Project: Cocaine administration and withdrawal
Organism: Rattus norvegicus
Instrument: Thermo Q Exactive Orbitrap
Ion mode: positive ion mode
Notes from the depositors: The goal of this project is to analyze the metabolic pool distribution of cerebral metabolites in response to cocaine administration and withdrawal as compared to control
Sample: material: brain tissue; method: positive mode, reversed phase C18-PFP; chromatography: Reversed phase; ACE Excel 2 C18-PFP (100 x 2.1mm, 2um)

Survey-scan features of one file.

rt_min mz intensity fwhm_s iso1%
0.52 250.0 4.4e4 4 -
0.52 256.0 3.2e4 4 -
0.52 380.9 3.1e4 3 -
0.53 248.9 7.1e4 4 -
0.53 308.2 6.2e4 3 -
0.53 348.5 3.8e4 3 -
0.53 231.0 3.7e4 3 -
0.53 431.5 3.1e4 3 -
0.53 367.6 2.7e4 3 -
0.53 233.9 8.0e4 3 -
0.53 402.5 7.3e4 3 -
0.53 286.9 3.4e4 2 -
0.53 545.0 3.3e4 7 -
0.53 436.1 3.1e4 5 -
0.53 501.7 3.0e4 3 -
0.53 360.9 2.9e4 2 -
0.53 283.0 2.7e4 5 -
0.54 304.5 1.0e5 3 -
0.54 184.2 8.3e4 3 -
0.54 247.9 6.6e4 3 -
0.54 332.5 5.7e4 3 -
0.54 177.0 5.1e4 4 -
0.54 415.7 4.8e4 2 -
0.54 515.7 4.4e4 3 -
0.54 514.9 4.4e4 3 -
0.54 422.9 3.9e4 4 -
0.54 420.6 3.5e4 5 -
0.54 276.4 3.1e4 5 -
0.54 640.1 3.0e4 3 -
0.54 594.4 2.9e4 5 -
0.54 472.0 2.9e4 4 -
0.54 472.6 2.8e4 4 -
0.54 428.6 2.7e4 2 -
0.54 425.9 2.7e4 2 -
0.54 615.0 2.7e4 5 -
0.54 639.0 2.7e4 3 -
0.54 810.1 2.7e4 4 -
0.54 253.0 2.6e4 5 -
0.54 277.9 2.6e4 4 -
0.55 251.0 6.1e4 5 -
0.55 262.7 5.7e4 4 -
0.55 514.3 5.3e4 3 -
0.55 403.6 4.6e4 3 -
0.55 421.9 3.8e4 2 -
0.55 518.8 3.7e4 3 -
0.55 445.9 3.5e4 4 -
0.55 423.3 3.3e4 4 -
0.55 252.1 3.3e4 3 -
0.55 611.2 3.2e4 3 -
0.55 550.1 2.8e4 7 -
0.55 772.0 2.6e4 6 -
0.55 488.3 2.6e4 5 -
0.56 303.9 7.0e4 3 -
0.56 265.1 6.8e4 3 -
0.56 305.8 5.0e4 3 -
0.56 254.9 4.8e4 4 -
0.56 586.7 4.3e4 5 -
0.56 544.4 4.2e4 4 -
0.56 286.6 3.8e4 2 -
0.56 515.4 3.5e4 6 -
0.56 424.8 3.4e4 4 -
0.56 446.9 3.3e4 6 -
0.56 585.9 3.3e4 3 -
0.56 493.6 3.0e4 5 -
0.56 467.4 2.8e4 3 -
0.56 430.5 2.8e4 4 -
0.56 667.6 2.8e4 3 47
0.56 485.0 2.7e4 3 -
0.56 465.2 2.7e4 3 -
0.56 161.1 7.3e4 5 -
0.56 513.4 5.3e4 3 -
0.56 444.9 4.3e4 4 -
0.56 557.4 3.3e4 3 -
0.56 535.6 3.3e4 3 -
0.56 482.9 3.2e4 4 -
0.56 438.2 3.1e4 2 -
0.56 473.0 3.1e4 4 -
0.56 404.6 2.8e4 4 -
0.56 605.7 2.8e4 3 -
0.56 590.9 2.8e4 9 -
0.56 633.4 2.8e4 2 -
0.56 486.0 2.8e4 3 -
0.56 650.0 2.7e4 3 -
0.56 671.1 2.7e4 3 -
0.57 215.2 8.3e4 2 -
0.57 301.0 5.1e4 2 -
0.57 450.9 3.0e4 5 -
0.57 303.0 3.0e4 5 -
0.57 443.3 2.8e4 3 -
0.57 559.5 2.7e4 4 -
0.57 538.0 2.6e4 4 -
0.58 172.9 4.2e4 2 -
0.58 456.8 3.1e4 3 -
0.59 640.8 3.4e4 4 -
0.59 665.7 3.2e4 2 -
0.59 298.4 3.1e4 4 -
0.59 556.9 3.1e4 3 -
0.59 136.3 4.4e4 3 -
0.59 561.9 3.5e4 4 -
0.59 560.7 2.8e4 5 -
0.60 292.9 4.6e4 3 -
0.60 435.8 4.0e4 3 -
0.60 755.7 3.5e4 2 -
0.60 934.4 3.0e4 4 -
0.60 818.3 2.9e4 2 -
0.60 598.5 2.8e4 5 -
0.60 821.8 2.8e4 2 -
0.60 761.3 2.6e4 6 -
0.60 526.7 1.0e5 3 -
0.60 159.1 7.8e4 3 -
0.60 630.7 7.7e4 3 35
0.60 714.8 7.4e4 3 49
0.60 462.9 5.7e4 3 -
0.60 671.8 5.1e4 3 -
0.60 496.7 5.1e4 3 -
0.60 503.8 4.8e4 3 49
0.60 850.6 4.2e4 4 -
0.60 936.5 4.1e4 5 -
0.60 344.9 4.1e4 2 -
0.60 619.9 3.8e4 2 -
0.60 718.6 3.6e4 4 -
0.60 97.1 3.4e4 3 -
0.60 596.8 3.4e4 3 -
0.60 681.9 3.3e4 5 -
0.60 969.4 3.3e4 3 -
0.60 707.9 3.3e4 4 -
0.61 478.8 1.1e5 2 22
0.61 662.8 1.1e5 3 28
0.61 410.7 1.1e5 2 -
0.61 594.8 9.9e4 2 33
0.61 646.6 9.8e4 3 34
0.61 171.0 8.2e4 4 -
0.61 442.8 7.4e4 2 -
0.61 394.8 7.1e4 3 -
0.61 730.7 7.1e4 2 36
0.61 310.9 6.6e4 3 -
0.61 223.0 6.5e4 7 -
0.61 766.7 6.4e4 4 -
0.61 587.8 6.3e4 2 56
0.61 580.8 5.8e4 3 -
0.61 695.0 5.7e4 3 -
0.61 374.9 5.6e4 2 -
0.61 739.3 5.6e4 3 -
0.61 716.8 5.4e4 3 -
0.61 970.4 4.9e4 5 -
0.61 451.9 4.9e4 3 -
0.61 468.0 4.8e4 2 -
0.61 649.3 4.6e4 2 -
0.61 612.6 4.6e4 3 -
0.61 924.7 4.4e4 3 -
0.61 632.7 4.2e4 3 -
0.61 967.9 4.1e4 3 -
0.61 589.9 4.0e4 3 -
0.61 227.1 3.9e4 3 -
0.61 984.6 3.9e4 3 -
0.61 972.2 3.8e4 3 -
0.61 850.2 3.7e4 4 -
0.61 832.6 3.7e4 5 -
0.61 687.6 3.6e4 6 -
0.61 655.6 3.5e4 2 -
0.61 458.8 3.5e4 7 -
0.61 620.9 3.4e4 4 -
0.61 921.0 3.3e4 2 -
0.61 959.6 3.3e4 4 -
0.61 510.1 3.1e4 6 -
0.61 748.6 3.1e4 6 -
0.61 760.3 3.0e4 2 -
0.61 808.6 2.9e4 3 -
0.61 823.5 2.8e4 3 -
0.61 616.6 2.8e4 4 -
0.61 772.7 2.8e4 2 -
0.61 667.9 2.8e4 4 -
0.61 778.0 2.7e4 2 -
0.61 706.5 2.7e4 3 -
0.61 499.1 2.6e4 4 -
0.62 168.3 1.1e5 3 -
0.62 189.2 1.0e5 5 -
0.62 85.2 8.6e4 4 -
0.62 614.7 6.9e4 3 -
0.62 782.4 6.8e4 3 51
0.62 232.1 6.6e4 3 -
0.62 698.7 6.2e4 4 66
0.62 866.6 5.9e4 4 51
0.62 610.8 5.9e4 3 -
0.62 368.0 5.5e4 2 -
0.62 648.6 5.5e4 3 -
0.62 798.7 5.0e4 2 80
0.62 746.8 4.9e4 2 -
0.62 997.7 4.7e4 3 -
0.62 528.8 4.6e4 2 -
0.62 846.0 4.6e4 4 -
0.62 573.7 4.6e4 3 -
0.62 601.1 4.4e4 2 -
0.62 564.6 4.3e4 4 -
0.62 384.0 4.2e4 3 -
0.62 773.7 4.2e4 3 -
0.62 621.7 4.2e4 3 -
0.62 875.8 4.1e4 3 -
0.62 705.8 4.1e4 7 -
0.62 926.8 4.0e4 4 -
0.62 689.5 4.0e4 6 -
0.62 853.9 4.0e4 3 -
0.62 991.7 3.8e4 3 91
0.62 571.5 3.7e4 5 -
0.62 639.0 3.7e4 3 -
0.62 520.9 3.7e4 4 -
0.62 200.2 3.6e4 4 -
0.62 581.9 3.6e4 4 -
0.62 360.8 3.5e4 2 -
0.62 825.1 3.4e4 3 74
0.62 768.0 3.4e4 3 -
0.62 977.5 3.4e4 4 -
0.62 792.8 3.3e4 3 -
0.62 551.8 3.3e4 3 -
0.62 882.1 3.2e4 3 -
0.62 938.0 3.1e4 2 -
0.62 644.8 3.1e4 4 -
0.62 750.6 3.1e4 4 -
0.62 657.1 3.1e4 8 -
0.62 852.6 3.0e4 4 -
0.62 886.8 3.0e4 3 -
0.62 797.9 3.0e4 4 -
0.62 868.8 3.0e4 6 -
0.62 514.7 2.9e4 3 -
0.62 412.9 2.9e4 4 -
0.62 553.8 2.7e4 4 -
0.62 950.9 7.6e4 3 -
0.62 605.8 7.3e4 3 53
0.62 948.1 7.1e4 3 -
0.62 940.8 7.0e4 1 39
0.62 536.0 6.7e4 3 46
0.62 635.2 6.3e4 3 42
0.62 607.8 6.0e4 2 -
0.62 762.6 5.6e4 3 54
0.62 927.5 5.6e4 3 -
0.62 519.8 5.5e4 3 -
0.62 962.4 5.4e4 2 -
0.62 637.6 5.4e4 3 -
0.62 837.2 5.2e4 3 -
0.62 674.9 5.2e4 1 -
0.62 622.7 5.2e4 1 -
0.62 892.5 5.1e4 2 77
0.62 930.2 5.1e4 2 -
0.62 907.6 5.0e4 3 -
0.62 884.6 5.0e4 3 64
0.62 935.2 5.0e4 3 -
0.62 999.6 4.9e4 1 -
0.62 654.8 4.9e4 2 -
0.62 911.4 4.8e4 3 74
0.62 929.2 4.8e4 3 -
0.62 624.9 4.8e4 4 -
0.62 942.8 4.8e4 3 59
0.62 769.8 4.7e4 3 -
0.62 887.8 4.7e4 2 -
0.62 975.0 4.7e4 2 -
0.62 483.9 4.7e4 4 -
0.62 608.8 4.6e4 7 -
0.62 953.5 4.6e4 2 80
0.62 812.1 4.5e4 3 78
0.62 696.9 4.5e4 2 -
0.62 752.0 4.4e4 2 -
0.62 627.1 4.4e4 3 -
0.62 348.6 4.4e4 1 -
0.62 541.7 4.3e4 3 -
0.62 870.5 4.3e4 4 -
0.62 630.2 4.2e4 2 -
0.62 641.3 4.2e4 3 66
0.62 993.0 4.2e4 2 -
0.62 575.8 4.2e4 3 -
0.62 851.2 4.1e4 3 -
0.62 284.0 4.0e4 3 -
0.62 645.5 4.0e4 1 -
0.62 665.1 4.0e4 2 -
0.62 758.0 4.0e4 3 -
0.62 448.0 3.9e4 2 -
0.62 639.6 3.9e4 3 -
0.62 796.4 3.9e4 2 -
0.62 620.6 3.9e4 2 -
0.62 522.4 3.9e4 4 -
0.62 898.3 3.8e4 5 -
0.62 835.3 3.8e4 6 85
0.62 535.2 3.8e4 2 -
0.62 722.8 3.8e4 3 -
0.62 802.8 3.8e4 4 -
0.62 685.7 3.7e4 3 -
0.62 752.9 3.7e4 2 69
0.62 859.1 3.7e4 2 -
0.62 218.1 3.7e4 3 -
0.62 574.7 3.7e4 3 -
0.62 749.5 3.6e4 5 -
0.62 754.8 3.6e4 3 -
0.62 650.0 3.6e4 2 -
0.62 667.1 3.5e4 2 -
0.62 516.2 3.5e4 3 -
0.62 566.2 3.5e4 6 -
0.62 570.0 3.5e4 2 -
0.62 316.0 3.5e4 2 -
0.62 987.4 3.5e4 4 -
0.62 462.2 3.4e4 4 -
0.62 234.1 3.4e4 2 -
0.62 774.6 3.4e4 4 -
0.62 730.2 3.4e4 3 -
0.62 517.8 3.3e4 3 -
0.62 931.8 3.3e4 3 -
0.62 858.3 3.3e4 5 -
0.62 778.7 3.2e4 3 -
0.62 609.6 3.2e4 6 -
0.62 776.7 3.2e4 6 -
0.62 559.1 3.2e4 3 -
0.62 544.0 3.1e4 3 -
0.62 723.7 3.1e4 4 -
0.62 701.5 3.0e4 2 -
0.62 665.9 3.0e4 3 -
0.62 785.6 3.0e4 4 -
0.62 957.9 2.9e4 4 -
0.62 599.7 2.8e4 4 -
0.62 560.1 2.8e4 3 -
0.62 577.1 2.8e4 5 -
0.62 684.8 2.7e4 3 -
0.62 661.4 2.7e4 4 -
0.63 949.6 1.2e5 2 -
0.63 84.2 9.6e4 1 -
0.63 280.8 9.6e4 3 -
0.63 262.1 9.2e4 1 -
0.63 784.1 9.1e4 2 -
0.63 913.6 8.2e4 3 38
0.63 863.7 7.9e4 2 -
0.63 979.1 7.7e4 3 42
0.63 932.4 7.2e4 2 -
0.63 931.2 7.1e4 3 -
0.63 883.2 7.0e4 3 -
0.63 937.4 6.8e4 3 -
0.63 865.0 6.7e4 4 47
0.63 246.2 6.7e4 2 -
0.63 838.2 6.5e4 2 69
0.63 917.8 6.4e4 3 78
0.63 860.8 6.3e4 1 43
0.63 894.4 6.3e4 2 73
0.63 994.0 6.1e4 2 43
0.63 902.6 6.1e4 2 -
0.63 754.1 6.1e4 2 77
0.63 297.0 6.0e4 2 -
0.63 537.4 6.0e4 2 -
0.63 971.7 5.9e4 3 -
0.63 896.6 5.9e4 2 86
0.63 981.2 5.9e4 2 -
0.63 975.9 5.9e4 2 -
0.63 734.7 5.7e4 3 54
0.63 879.0 5.7e4 3 78
0.63 889.0 5.6e4 4 78
0.63 703.7 5.6e4 3 46
0.63 746.3 5.6e4 3 -
0.63 922.1 5.5e4 3 48
0.63 219.1 5.5e4 1 -
0.63 114.1 5.5e4 1 -
0.63 786.2 5.4e4 3 -
0.63 686.6 5.4e4 2 -
0.63 908.9 5.4e4 2 -
0.63 905.8 5.4e4 3 83
0.63 813.8 5.4e4 3 -
0.63 724.7 5.3e4 3 67
0.63 830.6 5.2e4 4 49
0.63 960.7 5.2e4 2 78
0.63 817.7 5.1e4 2 -
0.63 652.8 5.1e4 2 64
0.63 732.6 5.1e4 4 -
0.63 873.1 5.1e4 3 68
0.63 816.6 5.1e4 3 -
0.63 790.7 5.1e4 2 63
0.63 721.2 5.1e4 3 -
0.63 899.9 4.9e4 2 64
0.63 912.0 4.9e4 3 -
0.63 923.7 4.9e4 2 -
0.63 829.0 4.9e4 3 59
0.63 820.1 4.8e4 3 -
0.63 928.1 4.8e4 3 -
0.63 747.6 4.8e4 3 -
0.63 672.8 4.8e4 4 67
0.63 904.6 4.7e4 3 -
0.63 995.6 4.7e4 3 -
0.63 613.6 4.6e4 2 -
0.63 871.8 4.6e4 5 -
0.63 945.6 4.6e4 2 -
0.63 957.4 4.6e4 3 -
0.63 624.0 4.5e4 2 -
0.63 795.1 4.5e4 3 -
0.63 915.8 4.3e4 4 -
0.63 738.2 4.3e4 3 -
0.63 819.0 4.3e4 3 -
0.63 849.2 4.3e4 4 -
0.63 692.8 4.3e4 5 63
0.63 847.4 4.3e4 3 -
0.63 570.8 4.2e4 3 -
0.63 788.7 4.2e4 3 70
0.63 968.9 4.2e4 3 -
0.63 808.9 4.1e4 2 -
0.63 509.2 4.1e4 2 -
0.63 843.9 4.1e4 3 -
0.63 583.2 4.0e4 2 -
0.63 951.6 4.0e4 3 96
